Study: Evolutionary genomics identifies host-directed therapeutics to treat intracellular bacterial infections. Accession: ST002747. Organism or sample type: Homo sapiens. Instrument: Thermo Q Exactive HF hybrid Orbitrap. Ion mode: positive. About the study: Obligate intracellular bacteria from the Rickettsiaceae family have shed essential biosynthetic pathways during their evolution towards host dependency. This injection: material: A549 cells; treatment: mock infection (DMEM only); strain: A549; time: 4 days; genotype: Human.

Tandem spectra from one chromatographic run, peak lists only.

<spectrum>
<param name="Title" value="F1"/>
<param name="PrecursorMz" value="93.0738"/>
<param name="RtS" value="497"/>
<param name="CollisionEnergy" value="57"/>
<mz>93.074 84.453 70.244 57.982 78.967</mz>
<intensity>100.0 26.6 26.5 26.2 24.8</intensity>
</spectrum>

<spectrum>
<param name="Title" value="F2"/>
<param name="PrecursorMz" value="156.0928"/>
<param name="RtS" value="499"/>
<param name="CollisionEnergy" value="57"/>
<mz>78.031 156.093 124.036 50.014 106.026 93.053 110.071</mz>
<intensity>100.0 73.6 48.9 16.4 13.3 3.7 3.2</intensity>
</spectrum>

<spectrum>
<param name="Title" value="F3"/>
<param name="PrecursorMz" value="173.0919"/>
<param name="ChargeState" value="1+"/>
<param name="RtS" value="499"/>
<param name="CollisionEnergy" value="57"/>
<mz>70.065 173.092</mz>
<intensity>100.0 15.2</intensity>
</spectrum>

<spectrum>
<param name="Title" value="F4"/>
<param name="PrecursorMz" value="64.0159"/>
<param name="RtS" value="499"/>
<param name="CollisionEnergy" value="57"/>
<mz>51.346 51.687</mz>
<intensity>100.0 91.9</intensity>
</spectrum>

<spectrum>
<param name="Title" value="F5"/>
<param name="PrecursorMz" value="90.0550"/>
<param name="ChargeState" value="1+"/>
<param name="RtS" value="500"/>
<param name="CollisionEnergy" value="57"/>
<mz>90.055 72.081</mz>
<intensity>100.0 64.3</intensity>
</spectrum>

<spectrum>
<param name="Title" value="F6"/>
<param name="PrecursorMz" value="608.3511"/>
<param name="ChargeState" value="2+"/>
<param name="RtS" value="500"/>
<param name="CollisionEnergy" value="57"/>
<mz>608.351 84.044 101.071 120.081 129.066 114.055 240.098 203.150 115.087 239.114 128.082 157.133 242.113</mz>
<intensity>100.0 40.1 10.4 5.6 5.1 4.2 3.2 2.2 2.2 1.8 1.5 1.3 1.2</intensity>
</spectrum>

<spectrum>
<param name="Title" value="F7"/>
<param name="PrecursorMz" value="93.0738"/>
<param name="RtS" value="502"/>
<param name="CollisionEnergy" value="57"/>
<mz>93.074 66.148 57.119 52.259 50.220 53.931</mz>
<intensity>100.0 37.0 34.3 32.7 32.3 30.9</intensity>
</spectrum>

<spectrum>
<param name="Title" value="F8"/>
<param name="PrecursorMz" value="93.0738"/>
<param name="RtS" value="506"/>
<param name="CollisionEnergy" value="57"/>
<mz>93.074 83.990 53.517 58.251</mz>
<intensity>100.0 43.6 28.5 26.6</intensity>
</spectrum>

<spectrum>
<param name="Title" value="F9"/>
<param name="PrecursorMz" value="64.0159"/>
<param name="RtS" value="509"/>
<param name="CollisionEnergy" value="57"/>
<mz>61.534 58.705</mz>
<intensity>100.0 85.7</intensity>
</spectrum>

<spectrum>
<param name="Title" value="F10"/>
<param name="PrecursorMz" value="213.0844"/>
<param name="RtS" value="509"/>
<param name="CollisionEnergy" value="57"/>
<mz>213.085 169.059 142.047 70.065 97.028 61.923</mz>
<intensity>100.0 16.6 16.1 11.9 10.8 4.7</intensity>
</spectrum>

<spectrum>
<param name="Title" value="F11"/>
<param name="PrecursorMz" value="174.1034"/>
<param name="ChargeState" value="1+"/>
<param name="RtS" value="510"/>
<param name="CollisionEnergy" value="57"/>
<mz>75.030 60.075 76.036 174.103 61.081 107.086 157.077 81.064 106.080 59.068 156.070 79.091 80.058 77.042 69.031</mz>
<intensity>100.0 74.4 67.8 48.3 41.3 34.4 29.3 22.8 13.1 10.9 9.1 7.4 5.0 4.6 3.9</intensity>
</spectrum>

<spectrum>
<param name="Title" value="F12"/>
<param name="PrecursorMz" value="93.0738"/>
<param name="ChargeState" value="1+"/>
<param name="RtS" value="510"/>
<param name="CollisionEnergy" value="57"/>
<mz>93.074 58.273 53.215</mz>
<intensity>100.0 37.7 29.2</intensity>
</spectrum>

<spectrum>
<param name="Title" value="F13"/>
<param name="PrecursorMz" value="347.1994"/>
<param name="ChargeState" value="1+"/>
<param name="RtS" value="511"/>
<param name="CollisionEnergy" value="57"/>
<mz>174.103 60.075 75.030 76.036 61.081 107.087 83.992 157.077</mz>
<intensity>100.0 19.8 17.6 14.4 10.0 8.0 7.6 6.7</intensity>
</spectrum>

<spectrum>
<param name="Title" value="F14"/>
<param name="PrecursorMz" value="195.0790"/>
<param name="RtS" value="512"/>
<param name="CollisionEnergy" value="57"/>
<mz>195.079 127.056 96.005 89.060 97.012 128.062 80.926 111.872 58.009 183.067</mz>
<intensity>100.0 22.9 5.7 5.7 4.5 3.1 3.0 2.7 2.6 2.5</intensity>
</spectrum>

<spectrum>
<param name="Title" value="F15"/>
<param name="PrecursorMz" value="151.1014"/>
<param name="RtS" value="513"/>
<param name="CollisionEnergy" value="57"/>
<mz>88.069 134.075 87.063 86.057 59.068 60.075 133.069 151.101 105.096 106.080</mz>
<intensity>100.0 90.8 70.9 13.3 9.0 8.7 8.7 8.1 7.6 4.3</intensity>
</spectrum>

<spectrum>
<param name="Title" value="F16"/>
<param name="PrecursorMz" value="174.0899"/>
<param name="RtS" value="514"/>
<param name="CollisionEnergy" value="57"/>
<mz>75.030 76.036 60.075 61.081 107.086 157.077 81.064 59.068 106.080 156.069 79.091 77.042 80.058 69.031</mz>
<intensity>100.0 70.5 67.5 41.5 34.1 31.2 21.8 11.2 10.4 8.8 7.8 5.6 4.3 3.3</intensity>
</spectrum>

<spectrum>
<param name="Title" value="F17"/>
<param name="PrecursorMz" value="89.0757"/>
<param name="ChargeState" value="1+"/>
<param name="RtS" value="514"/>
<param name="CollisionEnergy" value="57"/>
<mz>89.076 61.081 72.044</mz>
<intensity>100.0 57.7 6.0</intensity>
</spectrum>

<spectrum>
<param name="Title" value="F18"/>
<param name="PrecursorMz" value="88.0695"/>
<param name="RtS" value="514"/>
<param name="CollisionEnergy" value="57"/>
<mz>88.070 60.075 70.065</mz>
<intensity>100.0 59.7 7.1</intensity>
</spectrum>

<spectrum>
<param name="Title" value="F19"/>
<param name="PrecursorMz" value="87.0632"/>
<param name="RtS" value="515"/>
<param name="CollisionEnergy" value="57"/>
<mz>87.063 59.069</mz>
<intensity>100.0 53.3</intensity>
</spectrum>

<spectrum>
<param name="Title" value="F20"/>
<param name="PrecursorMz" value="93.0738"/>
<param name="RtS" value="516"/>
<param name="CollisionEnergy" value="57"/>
<mz>93.074 84.558</mz>
<intensity>100.0 55.0</intensity>
</spectrum>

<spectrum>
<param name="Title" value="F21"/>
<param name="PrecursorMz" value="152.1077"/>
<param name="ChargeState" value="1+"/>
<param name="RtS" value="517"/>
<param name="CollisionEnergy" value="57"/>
<mz>135.081 88.069 89.076 87.063 134.075 152.108 60.075 61.081 106.102 107.086 59.068</mz>
<intensity>100.0 81.8 70.7 25.3 15.2 12.6 12.1 8.6 6.8 4.5 4.5</intensity>
</spectrum>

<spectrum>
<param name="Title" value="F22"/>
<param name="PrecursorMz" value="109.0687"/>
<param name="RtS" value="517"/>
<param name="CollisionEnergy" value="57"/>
<mz>63.063 91.058 104.918</mz>
<intensity>100.0 15.2 6.8</intensity>
</spectrum>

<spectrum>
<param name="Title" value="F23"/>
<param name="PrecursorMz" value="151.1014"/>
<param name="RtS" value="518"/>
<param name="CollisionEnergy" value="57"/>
<mz>88.069 134.075 87.063 86.057 133.069 59.068 60.075 151.102 105.096 106.080</mz>
<intensity>100.0 96.7 70.8 13.9 10.8 10.4 10.2 10.0 8.3 4.8</intensity>
</spectrum>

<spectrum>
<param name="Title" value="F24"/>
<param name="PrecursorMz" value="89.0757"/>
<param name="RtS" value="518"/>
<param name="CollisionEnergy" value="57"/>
<mz>89.076 61.081 72.044 75.801 82.549</mz>
<intensity>100.0 50.4 10.5 2.1 1.8</intensity>
</spectrum>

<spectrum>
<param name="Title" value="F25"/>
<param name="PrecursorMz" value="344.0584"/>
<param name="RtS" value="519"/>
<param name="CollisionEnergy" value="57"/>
<mz>344.056 170.042 215.016 152.031 326.079 197.037 225.068 241.063 165.065 280.073 269.059 153.065 197.005 86.016 124.037 137.070 284.036 298.086 222.178 108.967 301.157 231.756</mz>
<intensity>100.0 27.0 12.9 6.5 2.6 2.5 2.4 1.8 1.5 1.5 1.5 1.4 1.3 1.3 1.2 1.1 1.0 0.9 0.9 0.8 0.8 0.8</intensity>
</spectrum>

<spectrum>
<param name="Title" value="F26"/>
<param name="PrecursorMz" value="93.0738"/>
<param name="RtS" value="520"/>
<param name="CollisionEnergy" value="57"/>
<mz>93.074 70.019 54.574 61.794</mz>
<intensity>100.0 39.7 37.4 35.9</intensity>
</spectrum>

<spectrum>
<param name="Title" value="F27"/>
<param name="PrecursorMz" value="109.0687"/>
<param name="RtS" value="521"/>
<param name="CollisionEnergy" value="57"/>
<mz>63.063 91.058 109.069</mz>
<intensity>100.0 13.3 4.5</intensity>
</spectrum>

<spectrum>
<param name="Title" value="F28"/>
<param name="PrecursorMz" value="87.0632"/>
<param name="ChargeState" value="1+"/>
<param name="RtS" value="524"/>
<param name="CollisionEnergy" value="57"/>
<mz>87.063 59.068 70.029</mz>
<intensity>100.0 64.1 8.9</intensity>
</spectrum>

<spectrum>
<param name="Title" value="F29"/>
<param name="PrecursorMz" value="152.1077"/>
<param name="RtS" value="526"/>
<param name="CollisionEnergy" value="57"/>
<mz>88.067 135.081 87.060 134.073 89.076 106.077 86.057 59.069 60.072 105.074 60.075 152.107 59.066 106.102 85.051 58.062 61.081 89.050 107.086</mz>
<intensity>100.0 80.3 74.7 70.4 66.1 64.3 26.3 21.3 21.2 19.3 11.9 8.5 7.7 7.1 6.4 6.2 5.9 4.7 4.1</intensity>
</spectrum>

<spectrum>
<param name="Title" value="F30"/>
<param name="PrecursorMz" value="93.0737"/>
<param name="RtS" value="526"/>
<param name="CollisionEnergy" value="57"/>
<mz>93.074 68.314</mz>
<intensity>100.0 51.8</intensity>
</spectrum>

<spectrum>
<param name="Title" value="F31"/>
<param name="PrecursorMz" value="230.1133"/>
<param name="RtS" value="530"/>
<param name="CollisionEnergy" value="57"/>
<mz>70.065 230.113 213.087 133.061</mz>
<intensity>100.0 25.6 5.8 3.8</intensity>
</spectrum>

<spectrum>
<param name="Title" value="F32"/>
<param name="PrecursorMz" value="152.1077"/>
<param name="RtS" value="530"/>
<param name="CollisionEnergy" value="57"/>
<mz>135.081 88.070 89.076 87.064 134.074 152.107 60.075 61.081 106.102 59.069 106.077 107.086 86.057</mz>
<intensity>100.0 79.4 74.5 30.8 17.8 11.5 11.4 7.9 7.3 6.7 5.8 5.2 3.2</intensity>
</spectrum>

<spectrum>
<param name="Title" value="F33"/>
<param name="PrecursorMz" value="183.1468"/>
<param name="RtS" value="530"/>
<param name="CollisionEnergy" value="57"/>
<mz>77.109 166.120 113.964 76.103 120.115 56.942 72.937 131.974 159.969 90.948 141.959 75.097 122.130 123.115 121.099 183.147 55.935 119.109 154.991 62.964</mz>
<intensity>100.0 99.3 62.3 55.2 46.4 44.1 29.5 24.6 19.0 13.7 12.2 10.1 9.8 8.7 8.5 8.5 7.2 4.4 3.1 3.0</intensity>
</spectrum>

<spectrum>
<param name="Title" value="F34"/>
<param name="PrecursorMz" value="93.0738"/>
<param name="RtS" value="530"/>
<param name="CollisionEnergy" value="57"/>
<mz>93.074 64.119 72.414 89.935</mz>
<intensity>100.0 59.6 53.7 50.1</intensity>
</spectrum>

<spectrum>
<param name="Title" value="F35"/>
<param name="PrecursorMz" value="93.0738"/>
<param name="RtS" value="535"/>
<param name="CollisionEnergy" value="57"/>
<mz>93.074 90.076 71.076 70.074</mz>
<intensity>100.0 80.4 70.2 62.2</intensity>
</spectrum>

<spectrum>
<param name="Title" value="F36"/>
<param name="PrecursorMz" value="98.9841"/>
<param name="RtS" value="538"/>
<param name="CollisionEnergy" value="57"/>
<mz>98.984 71.060</mz>
<intensity>100.0 1.0</intensity>
</spectrum>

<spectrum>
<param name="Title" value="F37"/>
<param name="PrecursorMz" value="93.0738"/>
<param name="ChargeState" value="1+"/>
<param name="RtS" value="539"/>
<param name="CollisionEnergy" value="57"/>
<mz>93.073 83.007 81.556</mz>
<intensity>100.0 45.1 40.5</intensity>
</spectrum>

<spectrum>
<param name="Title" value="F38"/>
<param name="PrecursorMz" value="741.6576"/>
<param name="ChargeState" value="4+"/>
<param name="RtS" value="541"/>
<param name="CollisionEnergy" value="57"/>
<mz>741.665 949.190 916.167 949.516 915.838 916.495 948.858 952.016 712.396 952.522 711.891 910.168 707.643 687.129 687.381 737.657 909.821 712.148 737.408 682.879 882.482 707.891</mz>
<intensity>100.0 48.0 37.5 37.3 29.4 28.1 27.0 15.7 14.6 13.8 11.6 11.3 11.3 10.2 9.4 8.6 8.5 8.4 8.4 7.5 6.5 6.4</intensity>
</spectrum>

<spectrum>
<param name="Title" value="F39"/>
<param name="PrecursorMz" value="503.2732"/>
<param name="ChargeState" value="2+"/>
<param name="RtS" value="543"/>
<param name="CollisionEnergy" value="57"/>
<mz>503.273 84.081 104.053 129.102 72.081 446.750 147.113 494.269 245.095 130.086 690.413 589.363 74.060 316.133 761.447 381.228 86.060 82.065 114.055 130.068 461.271 175.090</mz>
<intensity>100.0 44.8 30.2 13.5 11.0 6.9 6.0 5.3 4.7 4.6 4.1 3.4 3.3 2.9 2.6 2.4 2.0 1.8 1.8 1.8 1.7 1.6</intensity>
</spectrum>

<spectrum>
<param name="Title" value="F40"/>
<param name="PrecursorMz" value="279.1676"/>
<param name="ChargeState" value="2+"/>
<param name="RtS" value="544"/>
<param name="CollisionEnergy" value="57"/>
<mz>70.065 279.168 84.081 129.102 86.096 147.113 227.103 199.107 84.044 130.086 460.276 340.187 149.023 200.139 331.235 215.139 218.150 102.055</mz>
<intensity>100.0 43.9 32.3 11.3 9.0 8.3 7.8 6.9 6.7 6.6 6.5 4.5 4.3 4.2 4.1 4.0 3.9 3.0</intensity>
</spectrum>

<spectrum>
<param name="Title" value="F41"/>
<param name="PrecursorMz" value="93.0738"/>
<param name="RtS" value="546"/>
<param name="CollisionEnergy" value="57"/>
<mz>54.188 90.908 68.753 67.405 93.074 59.800 75.436 74.963 53.261 72.340</mz>
<intensity>100.0 98.7 95.8 92.4 91.3 90.8 82.2 82.0 80.4 79.2</intensity>
</spectrum>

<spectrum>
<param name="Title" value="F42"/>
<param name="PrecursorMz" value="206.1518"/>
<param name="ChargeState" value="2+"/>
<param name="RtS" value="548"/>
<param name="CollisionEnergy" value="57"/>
<mz>206.152 58.065 84.081 70.065 241.155 60.081 184.156 138.092 84.044 128.107 85.048 183.149 59.073 56.050 116.053 131.053 171.048 69.033 240.170 73.029 98.096 111.440</mz>
<intensity>100.0 29.9 28.2 20.1 8.1 5.7 4.0 2.7 2.5 2.2 2.1 2.1 2.0 1.9 1.8 1.7 1.7 1.7 1.4 1.3 1.2 1.2</intensity>
</spectrum>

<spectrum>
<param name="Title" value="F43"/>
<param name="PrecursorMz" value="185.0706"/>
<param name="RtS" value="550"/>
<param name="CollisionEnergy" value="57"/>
<mz>87.100 98.984 125.000 126.003 72.076 61.084 60.081 71.073 105.110 57.053</mz>
<intensity>100.0 56.8 52.2 33.5 21.8 13.9 8.5 6.6 4.8 3.3</intensity>
</spectrum>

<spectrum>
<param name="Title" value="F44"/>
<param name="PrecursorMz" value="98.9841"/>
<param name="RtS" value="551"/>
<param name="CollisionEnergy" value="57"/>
<mz>98.984</mz>
<intensity>100.0</intensity>
</spectrum>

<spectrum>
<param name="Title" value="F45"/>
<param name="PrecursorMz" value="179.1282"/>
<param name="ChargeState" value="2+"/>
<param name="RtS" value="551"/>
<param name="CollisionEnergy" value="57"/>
<mz>84.081 70.065 228.170 179.128 67.054 229.154 152.070 147.612 58.065 92.078 96.081 85.065 340.223 60.081 76.021 169.097 59.073 97.088 56.050 124.076 183.149 142.086</mz>
<intensity>100.0 61.2 42.4 38.7 28.8 28.3 25.5 24.2 20.9 20.4 16.9 16.4 13.4 11.3 11.1 9.2 9.2 8.7 7.5 7.3 6.4 5.9</intensity>
</spectrum>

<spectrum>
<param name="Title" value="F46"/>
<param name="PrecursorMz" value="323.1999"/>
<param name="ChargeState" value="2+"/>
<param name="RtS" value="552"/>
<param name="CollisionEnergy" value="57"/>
<mz>84.081 323.200 129.102 532.346 114.055 86.060 461.306 266.675 83.983 127.039 224.531 60.045 358.513 147.113 207.004 348.038 51.758 59.827 202.404 232.187 146.105 187.837</mz>
<intensity>100.0 65.5 49.5 41.6 37.3 32.5 19.0 14.7 7.6 7.3 7.1 6.9 6.8 6.8 6.7 6.5 6.4 6.4 6.2 6.2 6.1 6.0</intensity>
</spectrum>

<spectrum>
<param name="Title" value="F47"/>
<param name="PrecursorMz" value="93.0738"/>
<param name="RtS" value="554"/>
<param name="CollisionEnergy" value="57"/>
<mz>62.160 89.611 85.525 50.251</mz>
<intensity>100.0 100.0 98.8 89.5</intensity>
</spectrum>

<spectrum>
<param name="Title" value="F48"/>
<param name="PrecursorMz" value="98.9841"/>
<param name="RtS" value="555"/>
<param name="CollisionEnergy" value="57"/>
<mz>98.984</mz>
<intensity>100.0</intensity>
</spectrum>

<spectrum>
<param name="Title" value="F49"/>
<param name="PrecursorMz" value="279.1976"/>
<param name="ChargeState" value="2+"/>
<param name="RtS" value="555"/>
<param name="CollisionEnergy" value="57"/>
<mz>70.065 279.197 86.096 60.056 175.119 112.087 149.023 71.049 158.092 225.170 116.070 249.673</mz>
<intensity>100.0 86.4 22.5 18.3 8.9 8.7 7.2 4.5 4.2 4.1 3.5 3.2</intensity>
</spectrum>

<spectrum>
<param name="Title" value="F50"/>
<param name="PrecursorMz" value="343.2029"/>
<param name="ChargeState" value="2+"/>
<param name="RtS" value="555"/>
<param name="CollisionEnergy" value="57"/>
<mz>72.081 70.065 586.330 499.297 55.054 428.260 169.097 84.081 187.107 129.102 240.135</mz>
<intensity>100.0 25.8 14.7 8.7 7.9 7.1 4.7 3.9 3.9 3.9 3.2</intensity>
</spectrum>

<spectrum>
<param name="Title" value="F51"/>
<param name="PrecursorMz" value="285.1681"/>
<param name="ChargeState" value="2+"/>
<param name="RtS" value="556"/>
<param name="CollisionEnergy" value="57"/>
<mz>70.065 84.081 285.168 199.107 72.081 343.234 147.113 227.103 129.102 130.086 169.133 84.045</mz>
<intensity>100.0 18.1 16.9 7.7 7.3 6.7 6.0 5.9 5.2 5.1 4.9 3.1</intensity>
</spectrum>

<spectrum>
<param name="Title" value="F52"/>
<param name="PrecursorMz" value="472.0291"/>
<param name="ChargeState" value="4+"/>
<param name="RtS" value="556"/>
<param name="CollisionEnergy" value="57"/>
<mz>472.030 292.203 328.194 498.264 183.149 256.683 649.401 136.075 554.802 618.850 445.929 328.696 555.305 498.767 292.703 550.335 445.791 451.265 197.146 220.968 175.119 680.760</mz>
<intensity>100.0 28.8 23.7 20.8 18.9 14.4 13.6 12.7 11.8 9.8 9.7 9.0 8.9 8.1 7.7 7.2 6.2 5.8 5.3 4.8 4.5 4.1</intensity>
</spectrum>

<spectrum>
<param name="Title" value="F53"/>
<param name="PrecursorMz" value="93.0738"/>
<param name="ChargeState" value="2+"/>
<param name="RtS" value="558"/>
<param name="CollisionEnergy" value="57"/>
<mz>93.074 123.646 53.653 91.077 90.028 76.005 66.975</mz>
<intensity>100.0 72.0 58.9 58.7 52.2 52.0 50.1</intensity>
</spectrum>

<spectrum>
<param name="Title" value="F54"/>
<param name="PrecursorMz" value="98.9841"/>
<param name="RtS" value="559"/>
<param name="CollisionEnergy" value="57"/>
<mz>98.984 62.963</mz>
<intensity>100.0 0.7</intensity>
</spectrum>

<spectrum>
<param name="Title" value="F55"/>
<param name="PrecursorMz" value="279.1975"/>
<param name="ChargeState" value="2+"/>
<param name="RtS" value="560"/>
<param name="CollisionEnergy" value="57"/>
<mz>279.198 70.065 86.096 60.056 175.119 149.023 270.685 112.087 225.171 71.049 157.108 158.092 116.071 271.177 115.087</mz>
<intensity>100.0 70.5 16.4 16.2 6.6 6.3 5.6 4.8 4.0 3.5 3.3 3.2 3.2 2.3 2.3</intensity>
</spectrum>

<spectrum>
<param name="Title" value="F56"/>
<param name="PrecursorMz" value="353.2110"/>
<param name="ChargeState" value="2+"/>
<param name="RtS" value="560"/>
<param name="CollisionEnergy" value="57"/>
<mz>353.211 70.065 120.081 71.060 115.086 660.357 116.070 103.054 203.150 112.086 71.049 255.042 75.055 95.060 88.087 464.263 152.082 158.091 309.671 177.103 155.082 88.299</mz>
<intensity>100.0 32.9 23.5 8.4 4.5 2.6 2.6 2.5 2.5 2.4 2.4 2.0 1.8 1.7 1.7 1.6 1.6 1.6 1.5 1.5 1.5 1.4</intensity>
</spectrum>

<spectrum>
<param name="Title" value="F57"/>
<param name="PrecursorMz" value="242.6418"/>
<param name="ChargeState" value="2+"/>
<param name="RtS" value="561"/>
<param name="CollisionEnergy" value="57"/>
<mz>242.642 84.081 58.065 88.039 240.170 185.128 306.218 67.054 134.045 70.065 369.249 351.239 74.024 234.129 153.612 56.050 334.214 128.107 195.149 116.034 98.078 197.644</mz>
<intensity>100.0 76.6 63.0 41.9 30.2 21.0 16.7 15.3 13.6 13.2 12.4 11.1 10.7 10.2 9.2 8.2 6.6 6.4 6.2 6.1 5.7 4.7</intensity>
</spectrum>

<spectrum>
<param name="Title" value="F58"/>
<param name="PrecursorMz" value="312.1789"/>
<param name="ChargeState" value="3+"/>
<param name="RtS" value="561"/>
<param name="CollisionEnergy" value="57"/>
<mz>312.178 70.065 120.081 71.060 115.087 445.235 71.049 203.149 253.662 112.087 306.174 103.054 95.060 88.087 294.107 102.055 88.039 429.209 91.054 68.049 350.219 254.163</mz>
<intensity>100.0 50.8 11.6 8.3 5.3 4.8 4.7 4.3 4.2 3.7 3.7 3.7 3.6 2.5 2.2 2.2 2.1 1.8 1.8 1.7 1.7 1.7</intensity>
</spectrum>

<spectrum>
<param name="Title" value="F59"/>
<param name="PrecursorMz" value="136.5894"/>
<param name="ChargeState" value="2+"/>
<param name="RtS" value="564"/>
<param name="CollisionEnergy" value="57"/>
<mz>70.065 175.119 60.056 116.071 130.097 158.092</mz>
<intensity>100.0 12.2 11.1 7.6 3.4 3.1</intensity>
</spectrum>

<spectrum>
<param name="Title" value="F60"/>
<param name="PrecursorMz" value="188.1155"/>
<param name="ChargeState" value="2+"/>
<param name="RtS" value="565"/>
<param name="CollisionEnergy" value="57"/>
<mz>84.044 165.113 183.149 100.591 133.597 102.055 117.102 58.065 188.116 56.050 228.170 100.076 246.181 130.050 60.081 169.097 59.073 156.108 84.081 82.065 85.028 114.589</mz>
<intensity>100.0 45.0 44.1 44.0 43.7 39.5 37.4 33.9 30.1 24.7 22.4 21.4 19.9 19.6 18.4 17.2 17.0 16.1 11.7 9.7 8.7 7.9</intensity>
</spectrum>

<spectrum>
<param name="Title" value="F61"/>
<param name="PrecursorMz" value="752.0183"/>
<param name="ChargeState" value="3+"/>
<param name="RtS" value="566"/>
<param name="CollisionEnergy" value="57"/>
<mz>820.907 821.408 856.426 856.927 763.885 472.168 543.203 764.386 792.397 344.108 821.907 792.897 920.954 920.455 415.146 614.235 155.081 231.061 764.888 857.424 229.081 212.103</mz>
<intensity>100.0 93.7 67.1 58.3 56.3 51.0 49.3 47.8 37.7 35.5 35.3 30.6 30.4 28.7 28.1 23.7 22.8 21.7 21.5 20.2 19.9 19.0</intensity>
</spectrum>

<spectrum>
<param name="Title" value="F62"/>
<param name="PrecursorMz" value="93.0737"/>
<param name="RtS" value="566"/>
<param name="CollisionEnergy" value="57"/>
<mz>93.074 62.645 59.947 70.637</mz>
<intensity>100.0 82.8 77.5 71.6</intensity>
</spectrum>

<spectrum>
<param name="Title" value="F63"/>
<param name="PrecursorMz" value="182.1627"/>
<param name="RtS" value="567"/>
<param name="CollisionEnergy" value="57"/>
<mz>77.109 182.163 60.056 123.114 137.141 165.136 76.103</mz>
<intensity>100.0 45.3 22.2 18.2 7.4 5.9 5.8</intensity>
</spectrum>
